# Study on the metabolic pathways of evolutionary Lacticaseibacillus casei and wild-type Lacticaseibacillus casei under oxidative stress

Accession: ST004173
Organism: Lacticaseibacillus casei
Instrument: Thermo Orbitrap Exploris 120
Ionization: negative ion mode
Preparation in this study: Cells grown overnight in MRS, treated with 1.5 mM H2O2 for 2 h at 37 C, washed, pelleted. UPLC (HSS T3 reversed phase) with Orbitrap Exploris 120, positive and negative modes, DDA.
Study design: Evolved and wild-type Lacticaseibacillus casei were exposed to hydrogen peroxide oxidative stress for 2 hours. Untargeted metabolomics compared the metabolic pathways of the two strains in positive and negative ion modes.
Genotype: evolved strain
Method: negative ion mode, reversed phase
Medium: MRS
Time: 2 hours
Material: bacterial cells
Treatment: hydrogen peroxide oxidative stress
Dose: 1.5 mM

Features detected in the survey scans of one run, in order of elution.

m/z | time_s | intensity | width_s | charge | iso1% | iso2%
499.2036 | 200 | 6.7e5 | 2 | - | - | -
573.3259 | 200 | 6.5e5 | 2 | - | - | -
371.1562 | 200 | 5.7e5 | 2 | - | - | -
433.1364 | 200 | 5.6e5 | 2 | - | - | -
235.1090 | 200 | 5.5e5 | 2 | - | - | -
324.1930 | 200 | 5.3e5 | 4 | - | - | -
709.3535 | 200 | 4.1e5 | 2 | - | - | -
356.1465 | 200 | 1.3e6 | 2 | 1 | 18 | -
611.2680 | 200 | 8.6e5 | 2 | 1 | 36 | -
739.3637 | 200 | 8.3e5 | 3 | - | - | -
426.1993 | 200 | 4.4e5 | 4 | - | - | -
260.1043 | 201 | 2.7e6 | 2 | 1 | 15 | -
252.0879 | 201 | 1.3e6 | 2 | 1 | 15 | -
612.3001 | 201 | 7.0e5 | 3 | - | - | -
287.1251 | 201 | 6.2e5 | 3 | - | - | -
449.2044 | 201 | 6.2e5 | 6 | - | - | -
187.0726 | 201 | 5.5e5 | 2 | - | - | -
523.2168 | 201 | 4.4e5 | 2 | - | - | -
655.3432 | 201 | 7.7e5 | 3 | - | - | -
539.2843 | 201 | 7.0e5 | 2 | - | - | -
470.1909 | 201 | 5.3e5 | 3 | - | - | -
445.2308 | 201 | 5.3e5 | 9 | - | - | -
752.3961 | 201 | 4.7e5 | 2 | 1 | 35 | -
744.3405 | 201 | 3.6e6 | 2 | 1 | 39 | 11
509.2732 | 201 | 1.3e6 | 2 | 1 | 26 | -
596.2695 | 201 | 1.2e6 | 3 | 1 | 30 | -
869.4393 | 201 | 1.2e6 | 2 | 1 | 48 | 14
802.9069 | 201 | 9.5e5 | 2 | 2 | 83 | -
175.0613 | 201 | 9.2e5 | 2 | - | - | -
293.1510 | 201 | 6.1e5 | 2 | - | - | -
230.1148 | 201 | 5.5e5 | 2 | - | - | -
765.3443 | 201 | 4.3e5 | 2 | - | - | -
693.3224 | 202 | 2.0e6 | 2 | 1 | 36 | -
299.1153 | 202 | 1.2e6 | 2 | 1 | 18 | -
551.3204 | 202 | 1.0e6 | 2 | 1 | 32 | -
919.9189 | 202 | 6.7e5 | 3 | 2 | 88 | -
325.1196 | 202 | 6.5e5 | 2 | - | - | -
388.1515 | 202 | 5.7e5 | 2 | - | - | -
461.1888 | 202 | 5.0e5 | 4 | - | - | -
528.2672 | 202 | 4.7e5 | 3 | - | - | -
696.3953 | 202 | 4.2e5 | 3 | - | - | -
632.2694 | 202 | 3.2e6 | 2 | 1 | 36 | 9
330.2037 | 202 | 3.0e6 | 3 | 1 | 17 | -
433.2109 | 202 | 1.0e6 | 3 | - | - | -
804.3548 | 202 | 9.2e5 | 3 | 1 | 43 | -
557.2948 | 202 | 7.3e5 | 2 | 1 | 19 | -
509.2379 | 202 | 5.8e5 | 3 | - | - | -
769.8491 | 202 | 5.3e5 | 3 | 2 | 83 | -
911.4256 | 202 | 5.2e5 | 3 | - | - | -
350.1723 | 202 | 5.0e5 | 3 | - | - | -
274.1200 | 202 | 4.8e5 | 2 | - | - | -
863.4322 | 202 | 4.4e5 | 3 | 1 | 59 | -
366.1802 | 202 | 4.2e5 | 3 | - | - | -
304.1307 | 202 | 4.1e5 | 2 | - | - | -
443.1786 | 202 | 3.0e6 | 3 | 1 | 20 | -
82.2667 | 202 | 4.1e5 | 2 | - | - | -
316.1880 | 202 | 2.6e6 | 3 | - | - | -
555.3159 | 202 | 2.3e6 | 2 | 1 | 27 | -
344.1828 | 202 | 1.9e6 | 6 | 1 | 20 | -
271.1665 | 202 | 1.8e6 | 11 | - | - | -
491.2178 | 202 | 7.7e5 | 2 | - | - | -
721.3898 | 202 | 6.1e5 | 2 | - | - | -
834.9240 | 202 | 5.2e5 | 3 | 2 | 88 | -
610.2850 | 203 | 2.2e6 | 2 | 1 | 25 | -
598.3212 | 203 | 1.8e6 | 2 | 1 | 24 | -
342.1671 | 203 | 1.6e6 | 2 | 1 | 18 | -
401.2406 | 203 | 1.3e6 | 2 | 1 | 19 | -
554.2340 | 203 | 9.9e5 | 3 | - | - | -
486.2572 | 203 | 7.5e5 | 7 | - | - | -
863.7824 | 203 | 6.1e5 | 4 | 2 | 58 | -
405.2247 | 203 | 5.6e5 | 3 | - | - | -
866.3911 | 203 | 2.0e6 | 3 | 1 | 48 | 16
872.9179 | 203 | 6.4e5 | 2 | 2 | 96 | -
637.3569 | 203 | 6.4e5 | 2 | 1 | 34 | -
805.4224 | 203 | 1.8e6 | 2 | 1 | 46 | -
922.4281 | 203 | 1.1e6 | 3 | 1 | 55 | 23
415.2201 | 203 | 8.6e5 | 8 | 1 | 27 | -
911.9205 | 203 | 7.3e5 | 3 | 2 | 126 | -
317.1916 | 203 | 4.4e5 | 6 | - | - | -
355.1624 | 204 | 3.1e6 | 2 | 1 | 15 | -
553.2311 | 204 | 3.0e6 | 4 | - | - | -
682.3413 | 204 | 2.3e6 | 2 | 1 | 38 | 9
726.3802 | 204 | 2.0e6 | 3 | 1 | 34 | -
770.3718 | 204 | 1.9e6 | 3 | - | - | -
697.3171 | 204 | 1.7e6 | 3 | 1 | 27 | -
778.4115 | 204 | 1.7e6 | 2 | 1 | 33 | -
312.1568 | 204 | 1.5e6 | 2 | 1 | 14 | -
771.3507 | 204 | 1.3e6 | 2 | 1 | 41 | 15
227.1403 | 204 | 8.9e5 | 2 | - | - | -
263.1406 | 204 | 7.9e5 | 2 | - | - | -
678.2983 | 204 | 7.5e5 | 2 | 2 | 76 | -
738.3254 | 204 | 6.3e5 | 2 | 1 | 64 | -
558.2780 | 204 | 5.2e5 | 3 | - | - | -
912.9231 | 204 | 4.7e5 | 3 | - | - | -
378.2035 | 204 | 4.7e5 | 2 | - | - | -
636.3008 | 204 | 3.3e6 | 2 | 1 | 31 | 7
733.3171 | 204 | 2.2e6 | 3 | 1 | 41 | 12
545.2834 | 204 | 2.1e6 | 2 | 1 | 33 | -
592.2661 | 204 | 1.7e6 | 2 | 1 | 29 | -
545.2382 | 204 | 1.3e6 | 2 | 1 | 28 | -
189.0770 | 204 | 1.2e6 | 2 | - | - | -
826.3975 | 204 | 8.3e5 | 5 | 1 | 41 | -
575.2833 | 204 | 5.2e5 | 2 | - | - | -
537.3050 | 204 | 5.0e5 | 2 | - | - | -
535.2888 | 204 | 4.7e5 | 2 | - | - | -
181.0620 | 204 | 4.4e5 | 2 | - | - | -
895.3863 | 204 | 4.3e5 | 2 | 2 | 100 | -
492.2233 | 204 | 4.2e5 | 3 | - | - | -
890.2385 | 204 | 4.1e5 | 5 | 2 | 79 | -
711.3331 | 204 | 1.2e6 | 2 | 1 | 27 | -
401.2046 | 204 | 1.1e6 | 3 | 1 | 19 | -
223.1089 | 204 | 8.2e5 | 2 | - | - | -
657.3219 | 204 | 5.6e5 | 2 | - | - | -
475.2572 | 204 | 5.3e5 | 3 | - | - | -
685.3533 | 204 | 4.9e5 | 2 | - | - | -
956.4488 | 204 | 4.2e5 | 2 | 1 | 62 | 70
651.3474 | 204 | 4.1e5 | 2 | - | - | -
300.1931 | 204 | 3.3e6 | 2 | 1 | 14 | -
887.4283 | 204 | 2.7e6 | 2 | 1 | 49 | 15
720.3041 | 204 | 2.4e6 | 2 | 1 | 35 | 16
358.1984 | 204 | 2.0e6 | 5 | 1 | 17 | -
812.4430 | 204 | 8.0e5 | 2 | 1 | 39 | -
465.1989 | 204 | 7.4e5 | 2 | 1 | 26 | -
303.1199 | 204 | 5.9e5 | 2 | - | - | -
447.1889 | 204 | 4.5e5 | 6 | 1 | 29 | -
336.1697 | 204 | 4.3e5 | 3 | - | - | -
640.3318 | 205 | 3.1e6 | 2 | 1 | 33 | -
843.8138 | 205 | 1.0e6 | 2 | 2 | 72 | -
567.2787 | 205 | 8.0e5 | 3 | - | - | -
631.3117 | 205 | 6.9e5 | 2 | 1 | 40 | -
374.1570 | 205 | 6.4e5 | 2 | - | - | -
419.2074 | 205 | 5.2e5 | 2 | - | - | -
669.3124 | 205 | 4.7e5 | 2 | - | - | -
548.2001 | 205 | 4.2e5 | 3 | - | - | -
690.3109 | 205 | 1.7e6 | 2 | 1 | 34 | -
188.0929 | 205 | 1.7e6 | 2 | - | - | -
769.3753 | 205 | 1.5e6 | 3 | - | - | -
178.0511 | 205 | 1.1e6 | 4 | - | - | -
272.1043 | 205 | 8.8e5 | 2 | - | - | -
962.4552 | 205 | 8.0e5 | 2 | 2 | 117 | -
702.3329 | 205 | 7.2e5 | 2 | - | - | -
473.2258 | 205 | 6.4e5 | 4 | - | - | -
774.3917 | 205 | 5.7e5 | 2 | 1 | 36 | -
388.1724 | 205 | 5.6e5 | 2 | - | - | -
794.8429 | 205 | 5.3e5 | 2 | 2 | 79 | -
656.3256 | 205 | 5.2e5 | 5 | - | - | -
514.2159 | 205 | 5.0e5 | 3 | - | - | -
387.2250 | 205 | 4.6e5 | 5 | - | - | -
334.1776 | 205 | 4.3e5 | 2 | - | - | -
608.3418 | 205 | 2.5e6 | 2 | 1 | 32 | -
665.3637 | 205 | 2.0e6 | 2 | 1 | 33 | -
441.1998 | 205 | 1.8e6 | 2 | 1 | 19 | -
243.1715 | 205 | 1.7e6 | 3 | 1 | 12 | -
318.1463 | 205 | 6.9e5 | 3 | - | - | -
318.1097 | 205 | 6.9e5 | 3 | - | - | -
413.2042 | 205 | 6.8e5 | 3 | - | - | -
413.1682 | 205 | 6.7e5 | 4 | 1 | 25 | -
202.0723 | 205 | 6.5e5 | 3 | - | - | -
642.3105 | 205 | 6.1e5 | 2 | - | - | -
565.2636 | 205 | 5.3e5 | 2 | - | - | -
389.1460 | 205 | 5.0e5 | 3 | - | - | -
527.2839 | 206 | 2.6e6 | 2 | 1 | 25 | -
568.2615 | 206 | 9.3e5 | 2 | 1 | 41 | -
811.4219 | 206 | 9.1e5 | 2 | - | - | -
893.4400 | 206 | 8.2e5 | 2 | 1 | 53 | -
741.3790 | 206 | 8.1e5 | 2 | 1 | 35 | -
377.1935 | 206 | 5.3e5 | 2 | - | - | -
630.3011 | 206 | 5.1e5 | 2 | - | - | -
544.2814 | 206 | 4.5e5 | 2 | - | - | -
79.3135 | 206 | 4.3e5 | 2 | - | - | -
779.8805 | 206 | 2.4e6 | 3 | 2 | 89 | -
298.0935 | 206 | 2.1e6 | 4 | 1 | 17 | -
655.3428 | 206 | 2.1e6 | 2 | 1 | 29 | -
854.4277 | 206 | 1.8e6 | 3 | 1 | 41 | 15
778.3384 | 206 | 4.4e5 | 2 | - | - | -
364.2010 | 206 | 4.3e5 | 3 | - | - | -
490.1948 | 206 | 3.1e6 | 2 | 1 | 24 | -
425.2044 | 206 | 2.8e6 | 2 | 1 | 24 | -
369.1781 | 206 | 1.8e6 | 3 | 1 | 18 | -
328.2244 | 206 | 1.6e6 | 3 | 1 | 16 | -
648.3144 | 206 | 8.3e5 | 2 | 1 | 32 | 26
324.1570 | 206 | 5.6e5 | 3 | - | - | -
405.2249 | 206 | 5.0e5 | 3 | - | - | -
667.2889 | 206 | 4.1e5 | 3 | - | - | -
633.2718 | 206 | 1.1e6 | 3 | 1 | 40 | 43
760.3351 | 206 | 7.2e5 | 2 | 1 | 42 | -
664.2958 | 206 | 6.3e5 | 3 | - | - | -
944.4495 | 206 | 4.7e5 | 2 | 1 | 69 | -
459.2462 | 206 | 4.2e5 | 5 | - | - | -
582.2536 | 206 | 4.2e5 | 3 | - | - | -
542.2284 | 206 | 4.1e5 | 2 | - | - | -
312.1568 | 207 | 2.3e6 | 2 | 1 | 15 | -
698.3376 | 207 | 9.9e5 | 2 | 1 | 26 | -
401.2407 | 207 | 8.7e5 | 2 | 1 | 23 | -
403.1621 | 207 | 6.8e5 | 2 | - | - | -
468.2472 | 207 | 5.5e5 | 2 | - | - | -
230.1036 | 207 | 5.5e5 | 2 | - | - | -
421.1365 | 207 | 4.9e5 | 2 | - | - | -
721.3896 | 207 | 4.6e5 | 2 | 1 | 41 | -
314.1150 | 207 | 8.0e5 | 2 | - | - | -
